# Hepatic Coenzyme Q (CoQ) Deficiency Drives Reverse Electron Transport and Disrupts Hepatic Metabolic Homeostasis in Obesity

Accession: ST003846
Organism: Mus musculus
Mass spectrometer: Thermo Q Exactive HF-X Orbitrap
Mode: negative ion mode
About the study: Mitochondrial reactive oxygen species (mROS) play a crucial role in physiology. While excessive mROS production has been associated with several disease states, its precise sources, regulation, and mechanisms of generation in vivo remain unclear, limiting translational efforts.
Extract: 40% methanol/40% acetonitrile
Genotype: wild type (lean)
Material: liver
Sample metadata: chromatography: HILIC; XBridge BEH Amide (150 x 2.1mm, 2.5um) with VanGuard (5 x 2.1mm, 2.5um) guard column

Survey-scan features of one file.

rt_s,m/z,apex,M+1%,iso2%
286,119.062,2.5e4,-,-
287,230.047,2.4e4,-,-
287,226.013,2.1e4,-,-
287,295.040,1.5e4,-,-
288,141.048,6.3e4,-,-
288,221.067,2.0e4,-,-
290,272.883,3.2e4,-,-
290,236.953,2.3e4,-,-
290,210.932,1.5e4,-,-
291,121.030,1.7e5,6,-
291,288.014,1.2e5,-,-
291,340.020,1.1e5,-,-
291,84.009,1.1e5,-,-
291,353.007,1.0e5,-,-
291,196.994,8.3e4,-,-
291,232.925,8.0e4,-,-
291,115.077,7.7e4,-,-
291,121.004,5.4e4,-,-
291,146.908,4.6e4,-,-
291,357.940,4.6e4,-,-
291,370.017,4.5e4,-,-
291,198.990,4.0e4,-,-
291,78.966,3.8e4,-,-
291,321.989,3.2e4,-,-
291,386.983,2.9e4,-,-
291,234.921,2.8e4,-,-
291,135.971,2.8e4,-,-
291,453.927,2.8e4,-,-
291,276.036,2.6e4,-,-
291,468.986,2.3e4,-,-
291,539.996,2.3e4,-,-
291,175.953,2.2e4,-,-
291,137.072,2.2e4,-,-
291,258.026,2.1e4,-,-
291,114.936,2.0e4,-,-
291,533.979,1.9e4,-,-
291,156.943,1.8e4,-,-
291,213.016,1.8e4,-,-
291,139.916,1.8e4,-,-
291,246.848,1.6e4,-,-
291,286.912,1.6e4,-,-
291,210.960,1.6e4,-,-
292,98.972,1.8e5,-,-
292,564.998,7.8e4,16,-
292,219.007,6.2e4,-,-
292,345.098,6.1e4,-,-
292,196.025,5.0e4,-,-
292,435.010,4.7e4,-,-
292,142.999,4.5e4,-,-
292,301.965,3.9e4,-,-
292,451.976,2.7e4,-,-
292,342.016,2.2e4,-,-
292,207.927,2.0e4,-,-
292,119.976,2.0e4,-,-
292,647.001,1.5e4,-,-
294,298.972,6.4e4,30,-
294,510.996,3.3e4,-,-
294,140.956,1.7e4,-,-
295,123.995,7.3e4,-,-
295,182.922,7.0e4,-,-
295,500.004,4.0e4,-,-
295,123.880,3.2e4,-,-
295,257.974,2.8e4,-,-
296,291.044,3.1e4,-,-
296,138.020,2.0e4,-,-
298,182.032,6.5e4,-,-
298,180.813,1.7e4,-,-
298,139.916,1.6e4,-,-
299,123.667,4.1e4,-,-
299,123.952,2.9e4,-,-
299,566.993,1.7e4,-,-
301,221.906,1.3e5,-,-
301,123.957,1.2e5,-,-
301,428.993,9.0e4,-,-
301,223.904,5.8e4,-,-
301,124.061,2.4e4,-,-
301,300.968,2.3e4,-,-
301,225.901,1.9e4,-,-
301,266.019,1.9e4,-,-
302,123.931,1.3e5,-,-
302,125.013,5.5e4,-,-
302,347.113,3.8e4,-,-
302,140.987,3.4e4,-,-
302,523.029,2.0e4,-,-
302,171.958,1.6e4,-,-
302,285.989,1.6e4,-,-
303,124.083,1.5e5,-,-
303,81.953,5.7e4,-,-
303,124.350,4.0e4,-,-
303,284.268,3.6e4,-,-
303,126.905,2.6e4,-,-
304,103.957,1.8e5,-,-
304,123.932,1.4e5,-,-
304,123.957,1.1e5,-,-
304,123.986,4.0e4,-,-
304,575.990,3.3e4,-,-
304,545.011,3.2e4,-,-
304,96.009,2.0e4,-,-
304,560.976,1.7e4,-,-
304,222.099,1.7e4,-,-
304,348.986,1.6e4,-,-
306,521.033,1.4e5,-,-
306,119.035,1.3e5,-,-
306,543.015,1.1e5,-,-
306,293.176,6.3e4,-,-
306,493.987,5.3e4,-,-
306,668.030,5.1e4,-,-
306,124.084,4.3e4,-,-
306,181.917,3.9e4,-,-
306,690.013,3.9e4,-,-
306,793.046,3.4e4,-,-
306,771.065,3.4e4,-,-
306,749.083,2.5e4,-,-
306,683.996,2.5e4,-,-
306,128.007,2.4e4,-,-
306,837.012,1.7e4,-,-
307,499.051,1.2e5,-,-
307,123.958,9.2e4,-,-
307,646.048,6.8e4,-,-
307,558.980,6.7e4,-,-
307,127.007,6.6e4,-,-
307,624.066,4.3e4,-,-
307,124.069,4.0e4,-,-
307,123.991,3.8e4,-,-
307,124.197,3.4e4,-,-
307,536.998,3.4e4,-,-
307,396.019,3.3e4,-,-
307,139.916,3.0e4,-,-
307,304.980,2.7e4,-,-
307,640.984,2.2e4,-,-
307,125.977,2.0e4,-,-
307,662.013,1.9e4,-,-
307,134.923,1.6e4,-,-
309,346.990,1.7e5,-,-
309,411.984,1.3e5,-,-
309,127.897,1.2e5,-,-
309,106.981,7.8e4,-,-
309,239.986,4.5e4,-,-
309,272.003,4.1e4,-,-
309,705.978,3.4e4,-,-
309,501.047,2.9e4,-,-
309,250.022,2.2e4,-,-
309,131.046,2.0e4,-,-
309,124.594,1.6e4,-,-
310,128.035,1.5e5,-,-
310,364.000,1.3e5,-,-
310,88.040,5.1e4,-,-
310,439.986,2.2e4,-,-
310,376.968,1.9e4,-,-
310,132.812,1.6e4,-,-
311,334.082,1.3e5,10,-
311,182.922,5.2e4,-,-
311,446.003,3.9e4,-,-
312,76.970,1.4e5,-,-
312,202.026,3.8e4,-,-
312,311.975,2.6e4,-,-
312,163.025,2.6e4,-,-
312,103.004,1.7e4,-,-
314,180.924,1.8e5,-,-
314,119.035,1.6e5,-,-
314,173.958,8.5e4,20,-
314,140.925,4.9e4,-,-
314,208.935,4.8e4,-,-
314,119.976,3.5e4,-,-
314,134.779,2.6e4,-,-
314,132.784,2.5e4,-,-
314,155.947,2.3e4,-,-
314,216.099,2.3e4,-,-
314,216.828,2.2e4,-,-
314,96.970,2.0e4,-,-
314,252.970,1.9e4,-,-
314,217.178,1.8e4,-,-
315,182.922,5.7e4,-,-
315,245.044,4.1e4,-,-
315,262.070,3.6e4,-,-
315,184.919,3.1e4,-,-
315,141.078,2.6e4,-,-
315,116.035,2.2e4,-,-
315,209.067,2.0e4,-,-
315,254.016,1.8e4,-,-
315,272.063,1.7e4,-,-
316,232.979,6.3e4,-,-
316,142.999,6.0e4,-,-
316,158.119,3.2e4,-,-
316,240.964,2.4e4,-,-
316,100.986,1.9e4,-,-
316,228.994,1.6e4,-,-
317,143.916,5.3e4,-,-
317,352.946,2.2e4,-,-
319,146.082,6.6e4,-,-
319,99.926,2.9e4,-,-
319,140.956,2.6e4,-,-
319,188.939,1.6e4,-,-
320,374.992,1.6e5,10,-
320,235.974,1.4e5,-,-
320,338.999,1.2e5,10,-
320,105.019,1.0e5,-,-
320,181.010,9.6e4,-,-
320,204.971,8.2e4,-,-
320,178.816,8.0e4,-,-
